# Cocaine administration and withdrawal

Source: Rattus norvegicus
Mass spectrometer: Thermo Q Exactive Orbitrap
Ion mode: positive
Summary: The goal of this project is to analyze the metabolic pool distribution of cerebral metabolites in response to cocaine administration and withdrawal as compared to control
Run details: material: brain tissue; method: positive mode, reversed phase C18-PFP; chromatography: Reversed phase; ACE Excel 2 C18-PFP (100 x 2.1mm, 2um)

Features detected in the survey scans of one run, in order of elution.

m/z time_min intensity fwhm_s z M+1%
560.1 4.02 3.2e4 3 1 40
808.4 4.02 3.1e4 3 - -
774.0 4.03 1.4e5 3 1 36
578.2 4.03 1.3e5 2 - -
786.1 4.03 8.8e4 3 1 45
776.0 4.03 7.3e4 3 - -
781.2 4.03 6.5e4 2 1 42
390.9 4.03 5.2e4 3 - -
789.8 4.03 4.4e4 3 - -
926.7 4.03 3.8e4 5 - -
958.1 4.03 6.5e4 4 - -
721.6 4.03 4.2e4 3 - -
795.1 4.03 3.7e4 3 - -
144.3 4.03 3.7e4 23 - -
783.2 4.03 3.4e4 3 - -
903.1 4.03 3.4e4 2 - -
334.3 4.03 3.3e4 3 - -
986.1 4.03 3.1e4 3 - -
936.6 4.04 6.0e4 4 1 53
981.2 4.04 5.5e4 4 - -
194.1 4.04 4.4e4 3 - -
802.5 4.04 3.5e4 3 - -
996.7 4.04 3.3e4 4 - -
952.0 4.05 1.4e5 3 1 26
969.7 4.05 5.1e4 3 - -
973.5 4.05 3.6e4 3 - -
959.7 4.05 3.5e4 4 - -
958.7 4.05 3.3e4 3 - -
380.3 4.05 3.1e4 3 - -
591.7 4.05 3.1e4 3 - -
963.4 4.05 3.0e4 5 - -
405.8 4.06 1.2e5 2 - -
951.5 4.06 7.2e4 3 - -
956.9 4.06 6.7e4 2 - -
928.3 4.06 4.4e4 4 - -
955.9 4.06 4.3e4 2 - -
400.1 4.06 4.0e4 3 - -
764.2 4.06 3.9e4 3 - -
960.4 4.06 3.7e4 3 1 48
950.2 4.06 3.7e4 3 - -
939.7 4.06 8.5e4 2 1 77
934.8 4.06 6.0e4 2 1 39
929.3 4.06 5.8e4 2 - -
916.8 4.06 4.9e4 4 - -
363.2 4.06 4.8e4 2 - -
590.8 4.06 3.9e4 3 - -
943.0 4.07 4.5e4 2 - -
815.6 4.07 3.5e4 3 1 58
331.3 4.07 3.4e4 6 - -
807.6 4.07 3.2e4 3 1 42
258.2 4.07 3.1e4 2 - -
129.2 4.08 8.5e4 2 - -
907.7 4.08 6.3e4 2 - -
863.0 4.08 3.2e4 3 - -
995.6 4.08 4.3e4 5 - -
948.5 4.08 4.1e4 3 - -
300.3 4.08 3.6e4 3 - -
414.8 4.08 3.2e4 2 1 35
303.3 4.08 3.2e4 3 - -
213.1 4.09 1.5e5 2 1 23
621.5 4.09 1.5e5 2 - -
420.5 4.09 1.3e5 2 1 16
614.3 4.09 3.5e4 2 - -
302.2 4.09 3.4e4 3 - -
170.2 4.10 4.5e4 5 - -
125.1 4.10 4.0e4 21 - -
156.1 4.10 3.4e4 3 - -
194.3 4.10 8.0e4 3 - -
839.5 4.10 3.5e4 3 - -
360.3 4.11 4.3e4 3 - -
863.3 4.11 3.8e4 5 1 59
848.4 4.12 1.4e5 3 1 22
858.4 4.12 7.5e4 2 1 42
636.5 4.12 4.1e4 2 - -
429.4 4.12 3.9e4 3 - -
861.2 4.12 3.7e4 3 - -
854.4 4.12 3.7e4 3 - -
326.1 4.12 3.6e4 5 - -
862.3 4.12 3.6e4 4 - -
848.8 4.13 8.3e4 3 - -
915.8 4.13 7.9e4 3 1 77
745.2 4.13 6.1e4 3 - -
926.7 4.13 5.3e4 4 - -
635.0 4.13 4.8e4 3 - -
827.6 4.13 3.8e4 3 - -
931.9 4.13 3.1e4 2 - -
981.4 4.13 1.2e5 3 1 56
975.9 4.13 1.1e5 3 - -
956.1 4.13 6.7e4 3 1 62
975.1 4.13 5.7e4 3 - -
927.5 4.13 5.1e4 2 - -
826.3 4.13 5.1e4 3 - -
928.9 4.13 4.4e4 2 - -
921.3 4.13 4.2e4 3 1 87
990.0 4.13 4.0e4 3 - -
923.6 4.13 3.9e4 5 - -
964.3 4.13 3.8e4 3 - -
937.3 4.13 3.7e4 2 - -
831.3 4.13 3.2e4 3 - -
874.1 4.14 1.3e5 2 1 32
975.5 4.14 1.2e5 4 1 67
812.9 4.14 1.1e5 3 - -
989.1 4.14 9.0e4 2 1 47
913.8 4.14 8.5e4 3 1 63
895.5 4.14 7.1e4 3 - -
745.9 4.14 7.0e4 2 1 30
956.6 4.14 5.9e4 4 - -
955.7 4.14 5.5e4 2 - -
818.0 4.14 4.6e4 2 1 67
750.6 4.14 4.2e4 4 - -
834.8 4.14 4.1e4 2 - -
751.5 4.14 3.8e4 4 - -
983.2 4.14 3.7e4 5 - -
877.1 4.14 3.4e4 3 - -
922.7 4.14 3.3e4 8 - -
251.2 4.14 3.2e4 8 - -
912.7 4.14 3.1e4 6 - -
942.1 4.14 3.1e4 3 - -
902.8 4.14 3.1e4 5 - -
665.5 4.15 1.1e5 2 - -
879.8 4.15 9.4e4 3 1 74
878.9 4.15 7.8e4 2 - -
666.2 4.15 6.7e4 2 - -
450.5 4.15 5.0e4 4 - -
657.1 4.15 4.2e4 3 - -
831.8 4.15 3.8e4 3 1 65
347.3 4.15 3.2e4 3 - -
971.0 4.15 3.1e4 3 - -
346.2 4.15 6.1e4 2 - -
444.2 4.15 5.1e4 3 - -
444.9 4.15 3.2e4 5 - -
729.8 4.16 9.0e4 2 1 35
735.5 4.16 6.2e4 3 1 64
426.4 4.16 5.6e4 3 1 37
214.1 4.16 4.0e4 2 - -
298.3 4.16 3.5e4 2 - -
316.2 4.16 3.3e4 3 - -
453.2 4.17 4.9e4 3 - -
872.2 4.17 3.4e4 2 - -
900.8 4.17 3.2e4 3 - -
458.7 4.18 6.3e4 2 - -
961.9 4.18 3.9e4 5 1 69
680.4 4.18 3.7e4 2 - -
887.8 4.18 3.1e4 7 - -
738.2 4.18 3.1e4 2 - -
996.5 4.18 6.1e4 3 1 38
224.2 4.18 6.0e4 3 - -
995.5 4.18 5.9e4 5 - -
785.7 4.18 3.6e4 3 - -
876.1 4.18 3.5e4 7 - -
892.6 4.18 3.2e4 8 - -
942.6 4.19 9.3e4 3 1 51
876.8 4.19 6.4e4 3 - -
952.7 4.19 4.9e4 3 - -
969.3 4.19 4.7e4 4 - -
830.1 4.19 3.9e4 3 - -
852.3 4.19 3.9e4 3 - -
835.5 4.19 3.3e4 6 - -
918.9 4.19 3.3e4 2 - -
827.6 4.20 1.1e5 3 - -
823.5 4.20 7.4e4 3 1 76
941.4 4.20 7.2e4 2 - -
824.0 4.20 6.5e4 4 - -
879.6 4.20 6.3e4 3 1 48
945.5 4.20 6.1e4 4 - -
969.8 4.20 5.7e4 4 - -
820.9 4.20 5.3e4 3 1 54
949.1 4.20 5.1e4 2 - -
877.4 4.20 5.0e4 5 1 65
924.3 4.20 4.4e4 3 - -
968.8 4.20 4.3e4 5 - -
947.9 4.20 4.1e4 5 - -
978.4 4.20 3.9e4 3 - -
963.8 4.20 3.8e4 4 - -
206.4 4.20 3.7e4 4 - -
709.6 4.20 1.1e5 2 - -
928.1 4.20 8.7e4 3 1 52
473.4 4.20 8.4e4 2 - -
467.8 4.20 7.3e4 2 1 37
940.9 4.20 7.0e4 5 - -
871.4 4.20 6.3e4 4 - -
480.6 4.20 4.9e4 2 1 50
462.0 4.20 4.4e4 3 - -
888.4 4.20 4.1e4 3 - -
928.9 4.20 3.5e4 5 - -
816.4 4.20 3.3e4 3 - -
795.3 4.20 3.1e4 4 - -
982.7 4.20 3.1e4 8 1 62
286.2 4.21 9.0e4 3 - -
287.2 4.21 5.1e4 3 - -
851.3 4.21 4.4e4 2 - -
796.5 4.21 4.4e4 2 1 62
790.3 4.21 3.7e4 2 - -
877.8 4.21 3.6e4 5 1 89
944.1 4.21 3.4e4 9 - -
789.6 4.21 3.4e4 4 - -
960.0 4.21 3.1e4 7 - -
902.2 4.21 3.1e4 4 - -
853.4 4.21 3.0e4 4 - -
882.5 4.22 8.2e4 4 - -
